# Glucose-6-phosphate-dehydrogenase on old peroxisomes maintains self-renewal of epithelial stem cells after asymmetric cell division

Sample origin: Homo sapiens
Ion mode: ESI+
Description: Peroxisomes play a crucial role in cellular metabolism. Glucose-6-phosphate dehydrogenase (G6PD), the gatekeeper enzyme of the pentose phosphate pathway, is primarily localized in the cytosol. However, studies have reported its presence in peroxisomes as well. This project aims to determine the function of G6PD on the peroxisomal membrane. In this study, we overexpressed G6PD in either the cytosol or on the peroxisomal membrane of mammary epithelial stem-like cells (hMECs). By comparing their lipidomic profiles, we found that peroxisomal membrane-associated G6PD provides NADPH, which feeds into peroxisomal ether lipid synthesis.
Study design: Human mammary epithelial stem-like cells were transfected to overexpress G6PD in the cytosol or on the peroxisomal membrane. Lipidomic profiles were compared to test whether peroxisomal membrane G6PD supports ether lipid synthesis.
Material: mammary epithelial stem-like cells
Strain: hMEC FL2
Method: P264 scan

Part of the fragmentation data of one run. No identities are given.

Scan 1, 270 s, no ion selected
ProductMz,rel. int.
515.400,73
530.800,73
546.200,73
576.900,80
612.400,79
623.100,73
684.600,73
715.400,73
730.800,73
761.500,73
777.000,74
800.700,100
823.100,73
825.700,73
853.900,73
876.100,73
884.700,73
901.200,73
915.500,73
930.800,73

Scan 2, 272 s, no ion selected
ProductMz,rel. int.
526.400,67
539.500,79
572.600,67
595.700,100
618.800,66
634.200,67
649.500,66
654.900,66
664.900,66
675.800,66
709.400,67
711.100,66
716.600,66
726.500,66
803.400,67
818.800,67
864.900,67
888.000,91
895.700,66
937.400,66

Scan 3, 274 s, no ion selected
ProductMz,rel. int.
460.600,45
465.900,45
502.300,45
537.400,45
552.500,48
642.700,72
644.800,57
651.900,72
660.600,45
676.000,46
691.400,45
706.800,46
722.100,45
768.400,45
799.000,45
814.400,73
845.300,45
879.700,100
891.400,45
910.200,64

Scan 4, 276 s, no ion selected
ProductMz,rel. int.
456.200,68
467.100,68
471.600,68
486.900,68
518.900,68
548.600,68
563.900,69
610.100,69
615.700,68
677.100,68
680.700,100
717.800,68
748.500,68
762.700,80
779.300,68
810.100,68
821.100,68
856.300,69
871.700,68
887.100,69

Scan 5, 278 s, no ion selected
ProductMz,rel. int.
451.900,67
453.100,67
467.300,68
482.700,68
510.300,67
513.500,67
528.800,68
530.000,68
559.600,68
575.000,67
590.400,68
595.700,67
605.800,67
651.900,68
673.100,78
682.700,67
691.800,100
744.200,68
852.000,68
867.400,68

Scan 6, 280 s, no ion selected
ProductMz,rel. int.
462.900,57
464.000,57
483.700,57
509.100,58
524.500,58
555.300,57
570.700,57
586.000,57
601.400,57
629.100,57
642.300,100
674.000,57
693.700,58
704.400,95
709.100,57
786.000,58
791.400,57
802.300,69
889.200,57
924.600,57

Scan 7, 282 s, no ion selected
ProductMz,rel. int.
489.300,50
504.700,50
581.600,50
587.000,49
598.300,50
614.100,100
617.800,50
663.800,50
669.300,50
694.600,49
720.100,50
746.600,50
751.000,50
766.300,50
781.700,50
797.100,50
812.500,50
833.300,50
887.700,50
904.800,50

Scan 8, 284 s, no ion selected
ProductMz,rel. int.
469.500,57
487.100,84
498.400,100
561.800,57
572.400,97
577.300,57
582.600,57
623.400,57
626.700,80
675.300,99
684.900,57
732.200,57
761.900,58
792.700,57
808.100,57
816.800,96
838.800,57
884.600,92
905.900,57
931.100,58

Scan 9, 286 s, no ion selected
ProductMz,rel. int.
465.500,84
480.700,70
496.000,70
511.400,70
526.900,69
542.200,70
575.400,69
634.500,69
706.800,69
742.200,70
773.000,71
795.400,73
803.700,69
835.600,69
846.300,94
865.300,70
896.100,69
911.400,70
926.900,69
936.400,100

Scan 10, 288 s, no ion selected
ProductMz,rel. int.
452.300,69
460.900,59
476.300,59
503.200,100
507.100,59
522.400,59
599.400,59
614.000,70
614.700,59
630.100,59
645.500,59
676.300,59
707.100,59
737.900,59
774.000,59
784.000,59
799.300,59
845.600,59
863.400,59
922.500,59

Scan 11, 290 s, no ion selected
ProductMz,rel. int.
456.600,47
513.500,47
518.100,47
533.500,47
548.900,47
579.700,66
589.900,73
650.400,49
672.000,47
681.400,47
718.100,47
748.900,47
775.200,47
780.500,74
804.800,77
838.400,52
861.100,67
918.100,47
919.200,100
938.800,47

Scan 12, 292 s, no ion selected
ProductMz,rel. int.
534.300,64
561.900,67
565.100,63
580.500,64
596.000,63
611.300,63
642.100,63
646.800,74
657.500,63
672.600,79
728.500,100
741.200,71
770.800,63
811.300,63
821.500,63
836.900,63
898.500,63
919.200,63
929.200,63
944.600,64
